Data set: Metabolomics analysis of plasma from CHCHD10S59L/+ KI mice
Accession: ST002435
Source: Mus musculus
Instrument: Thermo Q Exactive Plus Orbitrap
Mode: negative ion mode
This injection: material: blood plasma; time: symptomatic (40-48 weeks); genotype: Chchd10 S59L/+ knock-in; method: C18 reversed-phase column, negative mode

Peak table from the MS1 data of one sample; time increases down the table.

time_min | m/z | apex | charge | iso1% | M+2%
13.36 | 836.282 | 3.4e5 | - | - | -
13.36 | 637.265 | 2.7e5 | 1 | 35 | -
13.37 | 256.156 | 4.8e5 | - | - | -
13.37 | 297.244 | 7.4e5 | - | - | -
13.37 | 412.307 | 2.4e5 | 1 | 37 | -
13.38 | 379.235 | 4.8e5 | - | - | -
13.38 | 718.265 | 2.0e5 | 1 | 47 | -
13.38 | 118.926 | 3.8e5 | - | - | -
13.38 | 101.023 | 2.5e5 | - | - | -
13.39 | 115.932 | 1.8e5 | - | - | -
13.39 | 543.340 | 1.6e5 | - | - | -
13.39 | 117.918 | 1.0e6 | - | - | -
13.39 | 480.310 | 2.9e5 | - | - | -
13.40 | 387.157 | 3.6e5 | 1 | 24 | -
13.40 | 626.277 | 1.9e5 | - | - | -
13.40 | 173.925 | 4.9e5 | - | - | -
13.41 | 159.946 | 1.7e5 | - | - | -
13.42 | 530.304 | 2.1e5 | - | - | -
13.42 | 369.244 | 1.9e5 | - | - | -
13.42 | 463.293 | 4.6e5 | 1 | 25 | -
13.43 | 498.291 | 2.0e5 | - | - | -
13.43 | 738.422 | 3.4e5 | 1 | 37 | -
13.44 | 452.279 | 9.8e5 | 1 | 29 | 4
13.44 | 327.255 | 9.1e5 | 1 | 18 | -
13.44 | 339.216 | 7.5e5 | 1 | 21 | -
13.44 | 545.276 | 6.2e5 | 1 | 37 | -
13.44 | 118.926 | 4.1e5 | - | - | -
13.44 | 115.907 | 3.5e5 | - | - | -
13.44 | 407.203 | 2.2e5 | 1 | 40 | -
13.44 | 114.989 | 2.0e5 | - | - | -
13.44 | 520.266 | 1.7e5 | - | - | -
13.44 | 423.276 | 2.6e5 | 1 | 30 | -
13.44 | 349.237 | 2.0e5 | - | - | -
13.44 | 497.274 | 1.9e5 | - | - | -
13.44 | 407.282 | 1.7e5 | - | - | -
13.45 | 552.332 | 7.0e5 | - | - | -
13.45 | 367.190 | 3.0e5 | 1 | 24 | -
13.46 | 100.932 | 2.1e5 | - | - | -
13.46 | 299.202 | 1.9e5 | 1 | 25 | -
13.46 | 421.297 | 5.8e5 | 1 | 27 | -
13.47 | 100.925 | 4.3e5 | - | - | -
13.47 | 553.335 | 2.4e5 | - | - | -
13.48 | 495.382 | 1.7e5 | - | - | -
13.49 | 384.936 | 1.1e6 | - | - | -
13.49 | 509.241 | 1.7e5 | - | - | -
13.49 | 485.280 | 5.1e5 | - | - | -
13.49 | 514.894 | 5.0e5 | 1 | 16 | -
13.49 | 164.927 | 3.0e5 | - | - | -
13.49 | 337.239 | 1.7e5 | - | - | -
13.50 | 520.911 | 4.2e5 | - | - | -
13.50 | 588.898 | 2.7e5 | - | - | -
13.50 | 413.292 | 2.3e5 | - | - | -
13.50 | 452.924 | 6.1e5 | - | - | -
13.50 | 440.890 | 2.5e5 | - | - | -
13.50 | 342.873 | 2.1e5 | - | - | -
13.50 | 306.920 | 1.6e5 | - | - | -
13.51 | 446.907 | 7.2e5 | - | - | -
13.51 | 508.877 | 2.2e5 | - | - | -
13.51 | 650.869 | 1.9e5 | - | - | -
13.51 | 297.244 | 4.1e5 | 1 | 16 | -
13.51 | 145.923 | 2.7e5 | - | - | -
13.51 | 529.305 | 1.9e5 | - | - | -
13.51 | 238.932 | 1.7e5 | - | - | -
13.51 | 260.917 | 1.7e5 | - | - | -
13.51 | 102.956 | 4.6e5 | - | - | -
13.51 | 582.882 | 3.5e5 | 1 | 18 | -
13.51 | 184.915 | 3.1e5 | - | - | -
13.51 | 372.902 | 2.1e5 | - | - | -
13.51 | 612.354 | 1.8e5 | 1 | 34 | -
13.51 | 576.865 | 1.7e5 | - | - | -
13.52 | 114.933 | 7.7e5 | - | - | -
13.52 | 299.260 | 2.7e5 | 1 | 15 | -
13.52 | 362.942 | 2.6e5 | - | - | -
13.52 | 379.157 | 2.5e5 | - | - | -
13.52 | 279.128 | 2.0e5 | - | - | -
13.52 | 287.223 | 1.9e5 | - | - | -
13.54 | 451.307 | 2.1e5 | 1 | 25 | -
13.54 | 614.348 | 3.1e5 | 1 | 44 | -
13.54 | 84.989 | 2.8e5 | - | - | -
13.54 | 257.212 | 2.4e5 | - | - | -
13.54 | 486.283 | 1.7e5 | - | - | -
13.55 | 283.228 | 2.1e5 | - | - | -
13.55 | 666.279 | 1.6e5 | - | - | -
13.56 | 598.291 | 3.2e5 | 1 | 39 | -
13.56 | 333.229 | 1.9e5 | - | - | -
13.56 | 323.260 | 1.8e5 | 1 | 34 | -
13.58 | 532.299 | 5.4e5 | - | - | -
13.58 | 224.129 | 5.3e5 | 1 | 15 | -
13.58 | 256.156 | 5.2e5 | - | - | -
13.58 | 255.233 | 3.0e5 | - | - | -
13.58 | 806.503 | 1.7e5 | - | - | -
13.58 | 670.290 | 9.8e5 | - | - | -
13.58 | 75.007 | 3.0e5 | - | - | -
13.58 | 595.346 | 2.1e5 | - | - | -
13.59 | 612.262 | 1.1e6 | 1 | 45 | 13
13.59 | 463.292 | 7.0e5 | 1 | 25 | -
13.59 | 119.034 | 2.6e5 | - | - | -
13.59 | 739.281 | 1.9e5 | - | - | -
13.59 | 101.023 | 2.9e5 | - | - | -
13.59 | 531.307 | 4.3e5 | - | - | -
13.59 | 568.354 | 2.0e5 | - | - | -
13.59 | 281.143 | 1.9e5 | - | - | -
13.60 | 481.314 | 7.2e5 | 1 | 21 | -
13.60 | 399.276 | 2.2e5 | - | - | -
13.61 | 118.926 | 2.5e5 | - | - | -
13.61 | 89.023 | 1.0e6 | - | - | -
13.61 | 594.342 | 6.6e5 | - | - | -
13.61 | 670.396 | 4.0e5 | 1 | 36 | -
13.61 | 680.250 | 2.2e5 | - | - | -
13.62 | 677.310 | 1.0e6 | - | - | -
13.62 | 71.012 | 2.2e5 | - | - | -
13.62 | 533.302 | 1.6e5 | - | - | -
13.63 | 592.354 | 1.9e5 | - | - | -
13.63 | 269.188 | 1.8e5 | - | - | -
13.64 | 342.265 | 2.1e5 | 1 | 34 | -
13.64 | 100.925 | 3.2e5 | - | - | -
13.64 | 149.026 | 1.8e5 | - | - | -
13.64 | 539.418 | 5.6e5 | - | - | -
13.64 | 118.926 | 3.3e5 | - | - | -
13.65 | 591.351 | 8.0e5 | - | - | -
13.65 | 738.277 | 5.3e5 | - | - | -
13.65 | 478.294 | 3.4e5 | 1 | 26 | -
13.65 | 671.293 | 3.2e5 | - | - | -
13.66 | 117.918 | 1.0e6 | - | - | -
13.66 | 421.227 | 3.4e5 | - | - | -
13.66 | 678.312 | 2.9e5 | - | - | -
13.66 | 806.264 | 3.2e5 | - | - | -
13.66 | 351.255 | 1.9e5 | 1 | 23 | -
13.67 | 694.265 | 2.2e5 | 1 | 60 | -
13.67 | 431.318 | 1.9e5 | - | - | -
13.67 | 658.334 | 2.9e5 | - | - | -
13.68 | 84.989 | 3.2e5 | - | - | -
13.68 | 115.932 | 2.8e5 | - | - | -
13.68 | 558.329 | 2.0e5 | - | - | -
13.68 | 539.368 | 1.9e5 | - | - | -
13.68 | 118.926 | 3.7e5 | - | - | -
13.68 | 584.357 | 3.2e5 | - | - | -
13.68 | 443.302 | 2.8e5 | 1 | 34 | -
13.69 | 557.327 | 5.9e5 | - | - | -
13.69 | 356.130 | 3.7e5 | - | - | -
13.69 | 344.281 | 3.5e5 | - | - | -
13.69 | 297.244 | 7.2e5 | 1 | 21 | -
13.70 | 295.189 | 1.0e6 | 1 | 19 | -
13.70 | 227.201 | 7.2e5 | - | - | -
13.70 | 363.177 | 3.2e5 | - | - | -
13.70 | 414.136 | 2.5e5 | 1 | 40 | -
13.70 | 375.133 | 2.1e5 | - | - | -
13.70 | 524.408 | 1.8e5 | 1 | 44 | -
13.70 | 117.918 | 9.8e5 | - | - | -
13.70 | 745.298 | 3.7e5 | - | - | -
13.70 | 357.160 | 3.5e5 | - | - | -
13.70 | 431.164 | 2.4e5 | - | - | -
13.70 | 493.135 | 2.0e5 | - | - | -
13.71 | 425.148 | 2.7e5 | 1 | 20 | -
13.73 | 812.282 | 4.5e5 | 1 | 38 | 11
13.73 | 445.297 | 5.6e5 | 1 | 28 | -
13.74 | 435.312 | 7.0e5 | 1 | 26 | -
13.75 | 313.239 | 2.8e5 | - | - | -
13.76 | 399.276 | 4.0e5 | 1 | 24 | -
13.76 | 114.989 | 1.7e5 | - | - | -
13.76 | 634.373 | 2.4e5 | - | - | -
13.76 | 97.930 | 2.1e5 | - | - | -
13.77 | 367.247 | 3.2e5 | 1 | 22 | -
13.77 | 100.932 | 2.3e5 | - | - | -
13.77 | 483.381 | 1.8e5 | 1 | 41 | -
13.77 | 382.182 | 1.6e5 | - | - | -
13.77 | 369.205 | 2.9e5 | - | - | -
13.77 | 473.365 | 1.6e5 | - | - | -
13.79 | 285.244 | 7.8e5 | 1 | 18 | -
13.79 | 341.270 | 3.1e5 | - | - | -
13.79 | 353.231 | 2.0e5 | - | - | -
13.79 | 489.308 | 2.2e5 | 1 | 39 | -
13.80 | 277.218 | 7.2e5 | - | - | -
13.80 | 377.143 | 3.1e5 | - | - | -
13.80 | 335.260 | 3.8e5 | 1 | 26 | -
13.80 | 666.400 | 3.6e5 | 1 | 32 | -
13.80 | 443.302 | 3.6e5 | 1 | 20 | -
13.80 | 345.205 | 2.5e5 | 1 | 25 | -
13.80 | 455.317 | 2.1e5 | 1 | 34 | -
13.80 | 530.285 | 8.3e5 | - | - | -
13.81 | 414.323 | 2.0e5 | 1 | 39 | -
13.81 | 278.221 | 1.7e5 | - | - | -
13.82 | 652.293 | 4.5e5 | 1 | 48 | -
13.83 | 770.310 | 7.7e5 | - | - | -
13.83 | 506.325 | 7.6e5 | 1 | 33 | -
13.83 | 556.319 | 6.0e5 | - | - | -
13.83 | 638.278 | 4.4e5 | 1 | 45 | -
13.83 | 696.305 | 4.2e5 | - | - | -
13.83 | 749.285 | 2.1e5 | - | - | -
13.83 | 624.306 | 2.0e5 | 1 | 35 | 32
13.83 | 832.281 | 1.9e5 | - | - | -
13.83 | 558.315 | 1.8e5 | - | - | -
13.84 | 312.255 | 4.0e5 | - | - | -
13.84 | 671.269 | 3.3e5 | 1 | 37 | 29
13.84 | 569.355 | 4.5e5 | - | - | -
13.84 | 764.293 | 3.0e5 | - | - | -
13.86 | 838.297 | 2.9e5 | 1 | 42 | -
13.86 | 100.925 | 4.2e5 | - | - | -
13.86 | 771.313 | 2.5e5 | - | - | -
13.87 | 171.102 | 3.0e5 | - | - | -
13.88 | 173.925 | 4.4e5 | - | - | -
13.88 | 650.405 | 4.3e5 | - | - | -
13.88 | 421.297 | 3.0e5 | - | - | -
13.88 | 565.384 | 3.7e5 | - | - | -
13.88 | 487.368 | 1.8e5 | 1 | 42 | -
13.89 | 651.408 | 1.9e5 | 1 | 33 | -
13.91 | 157.086 | 1.7e5 | - | - | -
13.92 | 326.271 | 4.3e5 | - | - | -
13.92 | 173.081 | 2.6e5 | - | - | -
13.92 | 449.328 | 5.3e5 | - | - | -
13.92 | 382.146 | 3.0e5 | - | - | -
13.92 | 389.193 | 2.8e5 | - | - | -
13.92 | 383.176 | 2.7e5 | 1 | 32 | -
13.92 | 587.138 | 1.6e5 | 1 | 38 | -
13.93 | 321.205 | 4.1e5 | 1 | 28 | -
13.93 | 451.163 | 1.8e5 | 1 | 30 | -
13.93 | 457.180 | 1.7e5 | - | - | -
13.93 | 297.244 | 5.0e5 | 1 | 19 | -
13.96 | 682.431 | 4.6e5 | 1 | 42 | -
13.96 | 524.337 | 1.8e5 | - | - | -
13.96 | 712.442 | 3.1e5 | 1 | 47 | -
13.98 | 369.205 | 2.3e5 | - | - | -
13.99 | 132.941 | 9.1e5 | - | - | -
13.99 | 313.165 | 2.2e5 | - | - | -
13.99 | 171.946 | 1.9e5 | - | - | -
13.99 | 712.840 | 1.7e5 | - | - | -
13.99 | 194.924 | 1.7e5 | - | - | -
13.99 | 307.159 | 1.6e5 | - | - | -
13.99 | 582.882 | 7.1e5 | 1 | 18 | -
13.99 | 100.932 | 6.5e5 | - | - | -
13.99 | 304.914 | 4.8e5 | - | - | -
13.99 | 97.930 | 4.0e5 | - | - | -
13.99 | 370.146 | 2.6e5 | - | - | -
13.99 | 417.341 | 2.3e5 | - | - | -
13.99 | 114.989 | 2.3e5 | - | - | -
13.99 | 339.149 | 2.1e5 | - | - | -
13.99 | 118.924 | 2.0e5 | - | - | -
13.99 | 159.946 | 2.0e5 | - | - | -
13.99 | 365.247 | 1.8e5 | - | - | -
13.99 | 309.205 | 1.8e5 | - | - | -
13.99 | 87.007 | 1.8e5 | - | - | -
13.99 | 394.892 | 1.7e5 | - | - | -
14.00 | 241.217 | 1.1e6 | 1 | 20 | -
14.00 | 61.987 | 5.3e5 | - | - | -
14.00 | 375.276 | 4.3e5 | - | - | -
14.00 | 380.190 | 3.2e5 | - | - | -
14.00 | 323.190 | 2.0e5 | - | - | -
14.00 | 392.212 | 1.8e5 | - | - | -
14.00 | 260.917 | 1.8e5 | - | - | -
14.00 | 407.284 | 1.7e5 | - | - | -
14.00 | 421.227 | 1.7e5 | - | - | -
14.00 | 514.894 | 1.1e6 | 1 | 12 | -
14.00 | 100.925 | 1.0e6 | 1 | 8 | -
14.00 | 301.218 | 8.7e5 | 1 | 20 | -
14.00 | 391.289 | 6.8e5 | 1 | 34 | -
14.00 | 309.175 | 5.6e5 | 1 | 13 | -
14.00 | 806.218 | 4.4e5 | 1 | 62 | -
14.00 | 256.156 | 4.1e5 | - | - | -
14.00 | 327.164 | 3.8e5 | - | - | -
14.00 | 328.904 | 3.7e5 | - | - | -
14.00 | 224.129 | 3.6e5 | - | - | -
14.00 | 508.877 | 3.3e5 | - | - | -
14.00 | 489.363 | 3.3e5 | - | - | -
14.00 | 576.865 | 2.8e5 | - | - | -
14.00 | 279.128 | 2.2e5 | - | - | -
14.00 | 453.927 | 2.1e5 | - | - | -
14.00 | 433.336 | 1.9e5 | - | - | -
14.00 | 724.874 | 1.8e5 | - | - | -
14.00 | 429.195 | 1.6e5 | - | - | -
14.00 | 385.939 | 1.6e5 | - | - | -
14.00 | 430.929 | 1.6e5 | - | - | -
14.00 | 385.315 | 1.6e5 | - | - | -
14.00 | 265.148 | 6.2e5 | - | - | -
14.00 | 226.966 | 6.0e5 | - | - | -
14.00 | 535.386 | 5.8e5 | 1 | 34 | -
14.00 | 588.899 | 5.6e5 | 1 | 19 | -
14.00 | 145.923 | 4.6e5 | - | - | -
14.00 | 133.923 | 4.5e5 | - | - | -
14.00 | 110.975 | 4.5e5 | - | - | -
14.00 | 650.869 | 4.4e5 | - | - | -
14.00 | 362.942 | 3.6e5 | - | - | -
14.00 | 549.402 | 3.5e5 | 1 | 41 | -
14.00 | 644.852 | 2.7e5 | - | - | -
14.00 | 401.143 | 2.7e5 | 1 | 41 | -
14.00 | 142.928 | 2.0e5 | - | - | -
14.00 | 327.127 | 1.9e5 | - | - | -
14.00 | 190.928 | 1.9e5 | - | - | -
14.00 | 149.027 | 1.8e5 | - | - | -
14.00 | 351.149 | 1.7e5 | - | - | -
14.01 | 221.947 | 4.4e5 | - | - | -
14.01 | 134.894 | 4.3e5 | - | - | -
14.01 | 440.890 | 4.0e5 | - | - | -
14.01 | 184.915 | 3.3e5 | - | - | -
14.01 | 718.857 | 2.6e5 | - | - | -
14.01 | 398.887 | 2.3e5 | - | - | -
14.01 | 401.310 | 2.1e5 | - | - | -
14.01 | 246.887 | 1.7e5 | - | - | -
14.01 | 136.891 | 1.7e5 | - | - | -
14.01 | 439.202 | 1.7e5 | - | - | -
14.01 | 146.960 | 5.3e5 | - | - | -
14.01 | 97.930 | 5.0e5 | - | - | -
14.01 | 101.923 | 3.4e5 | - | - | -
14.02 | 520.911 | 9.4e5 | - | - | -
14.02 | 396.891 | 4.0e5 | - | - | -
14.02 | 372.902 | 2.6e5 | - | - | -
14.02 | 317.952 | 2.2e5 | - | - | -
14.02 | 243.947 | 2.0e5 | - | - | -
14.02 | 650.260 | 3.2e5 | 1 | 38 | -
14.03 | 656.886 | 3.0e5 | - | - | -
14.03 | 516.292 | 2.6e5 | - | - | -
14.03 | 692.415 | 2.0e5 | - | - | -
14.04 | 417.263 | 3.8e5 | 1 | 24 | -
14.04 | 690.323 | 2.0e5 | - | - | -
14.04 | 690.400 | 4.1e5 | - | - | -
14.04 | 571.342 | 2.1e5 | - | - | -
14.05 | 582.273 | 9.2e5 | - | - | -
14.05 | 485.397 | 4.5e5 | 1 | 33 | -
14.05 | 732.409 | 4.2e5 | 1 | 47 | -
14.05 | 622.335 | 3.5e5 | - | - | -
14.05 | 299.260 | 3.0e5 | - | - | -
14.05 | 401.291 | 2.6e5 | 1 | 33 | -
14.05 | 800.396 | 1.7e5 | - | - | -
14.05 | 718.248 | 1.6e5 | - | - | -
14.05 | 90.932 | 3.1e5 | - | - | -
14.05 | 104.953 | 2.3e5 | - | - | -
14.05 | 192.928 | 3.8e5 | - | - | -
14.07 | 271.228 | 4.6e5 | - | - | -
14.07 | 583.276 | 3.1e5 | - | - | -
14.07 | 119.034 | 2.7e5 | - | - | -
14.09 | 575.139 | 1.6e5 | - | - | -
14.09 | 593.367 | 1.9e5 | - | - | -
14.09 | 507.151 | 1.6e5 | - | - | -
14.10 | 241.217 | 3.8e5 | 1 | 12 | -
14.10 | 309.205 | 2.7e5 | 1 | 20 | -
14.10 | 371.176 | 2.5e5 | - | - | -
14.10 | 377.193 | 2.4e5 | - | - | -
14.10 | 439.163 | 2.3e5 | 1 | 21 | -
14.10 | 370.146 | 2.1e5 | 1 | 30 | -
14.10 | 285.208 | 5.5e5 | 1 | 19 | -
14.10 | 341.143 | 4.9e5 | 1 | 20 | -
14.11 | 342.873 | 1.8e5 | - | - | -
14.11 | 441.313 | 1.6e5 | 1 | 46 | -
14.12 | 313.239 | 4.7e5 | 1 | 21 | -
14.13 | 299.223 | 3.1e5 | 1 | 21 | -
14.13 | 695.435 | 2.1e5 | - | - | -
14.13 | 592.363 | 6.4e5 | - | - | -
14.13 | 794.446 | 2.2e5 | - | - | -
14.13 | 593.166 | 1.8e5 | - | - | -
14.13 | 491.323 | 1.7e5 | 1 | 42 | -
14.14 | 525.179 | 2.5e5 | 1 | 29 | -
14.14 | 463.209 | 1.0e6 | 1 | 27 | 6
14.14 | 694.431 | 5.4e5 | - | - | -
14.14 | 457.192 | 3.6e5 | 1 | 30 | -
14.14 | 531.196 | 3.5e5 | 1 | 39 | -
14.14 | 599.184 | 2.3e5 | 1 | 29 | -
14.15 | 457.318 | 2.4e5 | 1 | 38 | -
14.16 | 367.265 | 2.0e5 | - | - | -
14.17 | 403.159 | 2.9e5 | 1 | 26 | -
14.17 | 480.310 | 6.2e5 | 1 | 36 | -
14.17 | 439.209 | 5.7e5 | 1 | 30 | -
14.17 | 433.191 | 3.0e5 | 1 | 33 | -
14.17 | 507.196 | 2.5e5 | 1 | 36 | -
14.17 | 501.179 | 1.7e5 | - | - | -
14.17 | 527.356 | 2.2e5 | - | - | -
14.19 | 401.291 | 5.2e5 | 1 | 28 | -
14.19 | 299.260 | 6.2e5 | 1 | 19 | -
14.19 | 704.416 | 3.3e5 | 1 | 47 | -
14.19 | 455.211 | 2.0e5 | 1 | 36 | -
14.20 | 526.352 | 7.1e5 | - | - | -
14.20 | 419.317 | 7.1e5 | 1 | 28 | -
14.20 | 477.179 | 7.2e5 | 1 | 25 | -
14.20 | 551.184 | 5.6e5 | 1 | 29 | -
14.20 | 545.167 | 4.8e5 | 1 | 24 | -
14.20 | 377.164 | 1.8e5 | - | - | -
14.20 | 711.414 | 1.7e5 | 1 | 45 | -
14.21 | 483.196 | 8.7e5 | 1 | 29 | 5
14.21 | 619.171 | 2.7e5 | 1 | 34 | -
14.21 | 690.436 | 2.5e5 | 1 | 37 | -
14.21 | 643.426 | 2.2e5 | 1 | 57 | -
14.21 | 687.159 | 2.0e5 | 1 | 31 | -
14.21 | 427.164 | 4.3e5 | 1 | 22 | 36
14.21 | 649.444 | 2.9e5 | 1 | 39 | -
14.21 | 325.239 | 2.6e5 | - | - | -
14.21 | 466.167 | 2.5e5 | 1 | 40 | -
14.21 | 581.456 | 1.9e5 | - | - | -
14.21 | 580.363 | 1.9e5 | - | - | -
14.22 | 613.154 | 3.7e5 | - | - | -
14.22 | 408.162 | 2.7e5 | - | - | -
14.23 | 331.123 | 2.1e5 | - | - | -
14.23 | 681.142 | 2.1e5 | - | - | -
14.23 | 469.402 | 2.0e5 | 1 | 37 | -
14.23 | 579.400 | 1.7e5 | - | - | -
14.25 | 405.302 | 1.9e5 | 1 | 21 | -
14.25 | 354.302 | 3.4e5 | 1 | 18 | -
14.25 | 440.890 | 2.7e5 | - | - | -
14.25 | 342.873 | 2.1e5 | - | - | -
14.25 | 238.932 | 2.0e5 | - | - | -
14.25 | 830.593 | 1.9e5 | - | - | -
14.26 | 372.902 | 2.3e5 | - | - | -
14.28 | 429.302 | 1.8e5 | 1 | 30 | -
